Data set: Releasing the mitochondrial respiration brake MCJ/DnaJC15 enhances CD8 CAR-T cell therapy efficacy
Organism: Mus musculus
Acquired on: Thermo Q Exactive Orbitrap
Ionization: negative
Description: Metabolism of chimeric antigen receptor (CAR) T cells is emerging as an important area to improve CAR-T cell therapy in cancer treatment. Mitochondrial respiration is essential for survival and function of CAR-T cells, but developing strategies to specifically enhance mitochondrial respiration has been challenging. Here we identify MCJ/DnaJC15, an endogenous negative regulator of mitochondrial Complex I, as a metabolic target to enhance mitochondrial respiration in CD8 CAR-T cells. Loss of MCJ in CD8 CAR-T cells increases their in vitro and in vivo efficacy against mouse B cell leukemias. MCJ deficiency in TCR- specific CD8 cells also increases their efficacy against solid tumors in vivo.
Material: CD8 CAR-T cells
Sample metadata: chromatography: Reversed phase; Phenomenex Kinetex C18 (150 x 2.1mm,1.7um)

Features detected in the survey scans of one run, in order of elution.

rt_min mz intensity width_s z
3.74 144.067 1.0e5 2 -
3.74 68.174 7.2e4 1 -
3.74 885.550 5.7e5 7 1
3.74 640.293 4.1e5 3 1
3.74 159.066 3.5e5 3 -
3.74 812.509 3.4e5 3 1
3.74 215.092 2.7e5 2 -
3.74 231.087 2.1e5 3 -
3.74 753.383 2.1e5 1 -
3.74 131.035 1.7e5 4 -
3.74 574.315 1.6e5 4 -
3.74 863.565 1.4e5 2 -
3.74 131.071 1.3e5 6 -
3.74 102.020 1.3e5 2 -
3.74 273.098 1.3e5 5 -
3.74 243.124 1.3e5 8 -
3.74 818.499 1.3e5 3 1
3.74 451.291 1.3e5 5 -
3.74 861.549 1.3e5 2 -
3.74 189.077 1.2e5 3 -
3.74 145.087 1.1e5 5 -
3.74 140.986 1.0e5 3 -
3.74 602.347 1.0e5 6 -
3.74 229.108 9.7e4 7 -
3.74 792.482 8.7e4 2 -
3.74 616.325 8.5e4 2 -
3.74 199.061 8.2e4 2 -
3.74 103.004 8.1e4 4 -
3.74 389.273 7.9e4 7 -
3.74 73.030 7.7e4 3 -
3.74 826.488 7.6e4 2 -
3.74 826.524 7.4e4 3 -
3.74 792.531 7.3e4 11 -
3.74 544.305 6.5e4 7 -
3.75 103.040 4.7e5 2 -
3.75 189.113 3.3e5 5 -
3.75 748.529 3.0e5 2 1
3.75 836.509 2.8e5 3 1
3.75 810.494 2.8e5 2 1
3.75 379.252 2.8e5 2 -
3.75 117.019 2.7e5 4 -
3.75 830.592 2.5e5 3 1
3.75 742.539 2.3e5 3 1
3.75 838.524 2.0e5 4 1
3.75 700.529 1.9e5 2 -
3.75 201.077 1.9e5 4 -
3.75 836.544 1.9e5 2 -
3.75 259.119 1.8e5 5 -
3.75 175.061 1.8e5 2 -
3.75 724.530 1.8e5 3 1
3.75 837.549 1.7e5 2 -
3.75 564.331 1.6e5 4 -
3.75 775.549 1.6e5 4 -
3.75 614.346 1.6e5 4 -
3.75 116.035 1.5e5 2 -
3.75 134.047 1.5e5 8 -
3.75 340.117 1.4e5 2 -
3.75 324.085 1.3e5 2 -
3.75 147.066 1.3e5 1 -
3.75 215.012 1.3e5 1 -
3.75 181.014 1.2e5 2 -
3.75 592.326 1.2e5 3 -
3.75 273.134 1.1e5 5 -
3.75 684.425 1.1e5 4 -
3.75 747.518 1.0e5 3 -
3.75 618.342 9.7e4 5 -
3.75 714.508 8.8e4 4 -
3.75 93.001 8.8e4 15 -
3.75 912.501 8.5e4 7 -
3.75 404.328 8.4e4 6 -
3.75 495.315 8.3e4 1 -
3.75 203.056 8.3e4 5 -
3.75 520.305 8.1e4 4 -
3.75 189.059 7.6e4 2 -
3.75 740.524 7.4e4 3 -
3.75 611.368 7.1e4 1 -
3.75 586.315 7.0e4 2 -
3.75 298.070 5.6e5 2 -
3.75 806.498 5.3e5 2 1
3.75 121.030 5.1e5 2 -
3.75 758.498 4.8e5 1 1
3.75 760.514 4.4e5 2 1
3.75 784.514 4.3e5 2 1
3.75 750.545 3.9e5 3 1
3.75 747.566 3.8e5 4 1
3.75 500.278 3.7e5 3 1
3.75 804.576 3.5e5 3 1
3.75 726.545 3.3e5 2 1
3.75 794.499 3.2e5 3 -
3.75 280.059 3.1e5 1 -
3.75 312.085 3.1e5 2 -
3.75 698.513 2.9e5 3 1
3.75 830.520 2.7e5 2 1
3.75 816.539 2.5e5 1 -
3.75 766.539 2.2e5 3 1
3.75 820.515 2.1e5 3 1
3.75 716.524 1.9e5 2 -
3.75 546.320 1.9e5 3 -
3.75 683.342 1.8e5 1 -
3.75 834.530 1.6e5 2 -
3.75 257.103 1.6e5 5 -
3.75 835.534 1.6e5 2 -
3.75 802.504 1.5e5 3 -
3.75 782.498 1.5e5 2 -
3.75 576.331 1.5e5 3 -
3.75 796.513 1.4e5 4 -
3.75 171.066 1.4e5 6 -
3.75 778.560 1.3e5 2 -
3.75 632.357 1.2e5 4 -
3.75 154.966 1.2e5 3 -
3.75 888.525 1.2e5 4 -
3.75 580.495 1.1e5 3 -
3.75 464.315 1.1e5 3 -
3.75 600.331 1.1e5 3 -
3.75 778.502 1.1e5 1 -
3.75 231.124 1.1e5 2 -
3.75 822.529 1.0e5 2 -
3.75 604.363 9.3e4 2 -
3.75 630.340 9.0e4 3 -
3.75 366.096 9.0e4 2 -
3.75 330.273 8.1e4 2 -
3.75 862.505 7.8e4 3 -
3.75 277.145 7.7e4 2 -
3.75 229.072 7.0e4 3 -
3.75 778.451 6.5e4 3 -
3.76 802.560 4.6e5 3 1
3.76 880.512 3.8e5 4 1
3.76 914.540 3.7e5 3 1
3.76 387.114 3.0e5 1 -
3.76 916.555 2.7e5 3 1
3.76 377.086 2.4e5 1 -
3.76 341.109 2.0e5 2 -
3.76 628.339 1.8e5 3 -
3.76 854.519 1.6e5 4 1
3.76 588.331 1.5e5 3 -
3.76 480.310 1.4e5 2 -
3.76 792.576 1.3e5 3 -
3.76 585.352 1.2e5 2 -
3.76 240.077 1.2e5 9 -
3.76 964.577 1.2e5 2 -
3.76 674.404 1.1e5 4 -
3.76 450.297 9.2e4 6 -
3.76 562.315 8.4e4 7 -
3.76 737.537 8.0e4 4 -
3.76 960.545 7.5e4 2 -
3.76 816.576 6.0e5 3 1
3.76 928.556 5.3e5 2 1
3.76 936.545 4.9e5 2 1
3.76 930.570 4.2e5 2 1
3.76 920.551 3.7e5 2 1
3.76 818.592 3.6e5 2 1
3.76 922.530 3.2e5 3 1
3.76 844.607 3.0e5 3 1
3.76 912.561 2.1e5 3 1
3.76 401.130 1.8e5 1 -
3.76 580.362 1.7e5 7 -
3.76 898.545 1.4e5 4 -
3.76 880.555 1.3e5 2 -
3.76 754.451 1.2e5 2 -
3.76 896.529 1.2e5 4 -
3.76 828.576 1.1e5 3 -
3.76 950.561 1.1e5 3 -
3.76 560.300 1.1e5 5 -
3.76 790.560 1.0e5 2 -
3.76 768.466 9.9e4 4 -
3.76 748.405 9.9e4 5 -
3.76 918.536 9.8e4 6 -
3.76 944.551 8.7e4 1 -
3.76 566.347 8.7e4 6 -
3.76 702.435 7.8e4 5 -
3.76 644.393 7.7e4 4 -
3.77 680.415 5.7e5 5 1
3.77 761.581 5.3e5 4 1
3.77 666.400 5.0e5 5 1
3.77 624.352 4.8e5 6 1
3.77 704.415 4.5e5 6 1
3.77 678.399 4.4e5 6 1
3.77 718.430 4.3e5 4 1
3.77 744.446 3.9e5 4 1
3.77 872.530 3.4e5 4 1
3.77 888.561 2.7e5 3 1
3.77 720.410 2.4e5 6 -
3.77 730.430 2.4e5 5 1
3.77 910.546 2.3e5 2 1
3.77 906.533 2.1e5 3 1
3.77 708.446 2.1e5 5 1
3.77 578.347 1.9e5 4 -
3.77 887.548 1.9e5 4 -
3.77 902.540 1.8e5 6 1
3.77 874.545 1.7e5 4 -
3.77 734.425 1.5e5 5 -
3.77 688.420 1.5e5 5 -
3.77 840.576 1.5e5 4 -
3.77 866.575 1.4e5 4 -
3.77 748.440 1.2e5 2 -
3.77 776.436 1.2e5 5 -
3.77 722.426 1.2e5 6 -
3.77 826.560 1.1e5 4 -
3.77 962.560 1.1e5 1 -
3.77 736.441 9.9e4 6 -
